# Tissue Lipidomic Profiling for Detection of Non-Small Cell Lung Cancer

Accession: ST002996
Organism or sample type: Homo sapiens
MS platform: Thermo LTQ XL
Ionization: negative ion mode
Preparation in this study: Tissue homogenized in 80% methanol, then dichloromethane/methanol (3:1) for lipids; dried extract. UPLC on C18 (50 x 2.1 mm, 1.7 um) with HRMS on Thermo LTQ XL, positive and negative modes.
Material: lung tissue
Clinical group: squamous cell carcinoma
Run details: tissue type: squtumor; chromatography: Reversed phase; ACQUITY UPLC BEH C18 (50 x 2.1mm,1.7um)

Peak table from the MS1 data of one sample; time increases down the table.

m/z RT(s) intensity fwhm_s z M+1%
799.660 802 1.3e5 12 - -
688.589 802 1.2e5 27 - -
207.050 802 9.7e4 180 - -
897.683 802 9.2e4 9 - -
690.526 802 7.2e4 7 - -
149.023 802 6.8e4 7 - -
745.612 802 6.4e4 10 - -
212.046 802 5.5e4 14 - -
776.960 803 5.6e5 13 2 94
670.600 803 3.0e5 10 1 45
890.641 803 2.5e5 7 1 57
1180.794 803 2.2e5 12 1 62
857.609 803 1.9e5 24 - -
836.544 803 1.9e5 36 - -
726.626 803 1.7e5 14 - -
1179.782 803 1.5e5 24 - -
890.694 803 1.3e5 9 - -
738.587 803 1.2e5 9 - -
174.012 803 1.1e5 35 - -
1019.735 803 9.6e4 17 - -
144.065 803 8.3e4 5 - -
706.596 803 7.9e4 14 - -
928.629 803 7.9e4 20 - -
776.454 803 6.8e4 12 - -
920.635 803 6.7e4 15 - -
149.993 803 6.5e4 7 - -
869.648 803 5.6e4 12 - -
770.571 804 5.3e5 24 1 47
794.571 804 5.3e5 40 - -
886.555 804 5.2e5 28 - -
752.558 804 4.3e5 44 1 41
774.546 804 3.1e5 25 - -
722.514 804 2.9e5 20 1 51
748.529 804 2.2e5 23 1 48
868.608 804 2.1e5 27 1 49
807.599 804 1.9e5 9 - -
884.639 804 1.7e5 9 1 38
861.552 804 1.4e5 27 - -
1120.693 804 1.1e5 28 - -
817.616 804 9.1e4 13 - -
840.613 804 7.4e4 15 - -
200.046 804 7.0e4 15 - -
279.053 804 7.0e4 15 - -
791.600 804 6.7e4 10 - -
716.621 805 5.2e5 12 1 49
1185.736 805 3.0e5 17 1 70
743.545 805 2.5e5 32 - -
858.615 805 2.4e5 9 - -
874.664 805 2.1e5 21 - -
716.525 805 2.1e5 29 - -
792.614 805 2.1e5 9 1 37
742.577 805 1.9e5 10 1 56
1154.777 805 1.9e5 10 - -
459.060 805 1.6e5 138 - -
743.609 805 1.4e5 10 - -
889.579 805 1.2e5 34 - -
423.327 805 1.0e5 20 - -
784.612 805 9.7e4 10 - -
718.539 805 6.8e4 16 - -
746.566 807 4.9e5 12 1 35
843.596 807 2.8e5 31 - -
980.682 807 1.2e5 14 - -
724.528 807 1.1e5 15 - -
835.534 807 1.1e5 34 - -
143.024 807 8.7e4 29 - -
325.184 807 8.6e4 20 - -
808.668 808 2.3e5 7 1 52
793.559 808 1.2e5 34 - -
819.596 808 7.6e4 12 - -
954.667 809 2.6e5 10 1 62
840.574 809 2.3e5 17 1 53
1114.703 809 1.8e5 13 1 77
946.691 809 1.8e5 10 1 66
790.597 809 1.3e5 32 - -
727.549 809 8.4e4 41 - -
891.598 809 7.1e4 27 - -
1166.781 810 2.9e5 8 1 76
913.582 810 2.4e5 29 - -
231.931 810 2.3e5 32 - -
821.631 810 2.1e5 22 - -
911.567 810 1.8e5 8 - -
1140.719 810 1.1e5 12 - -
265.056 810 9.6e4 36 - -
892.605 810 9.3e4 23 1 75
236.105 810 8.6e4 25 - -
880.608 810 8.0e4 9 - -
163.003 810 6.2e4 8 - -
936.581 811 3.3e5 10 1 44
857.629 811 2.8e5 8 - -
795.575 811 2.4e5 44 - -
818.588 811 2.3e5 16 - -
325.078 811 2.0e5 22 - -
187.941 811 1.9e5 29 - -
910.565 811 1.9e5 8 - -
880.690 811 1.7e5 8 1 62
813.548 811 1.7e5 36 - -
802.563 811 1.2e5 35 - -
890.587 811 7.6e4 17 - -
1161.737 811 6.9e4 13 - -
381.085 811 6.8e4 6 - -
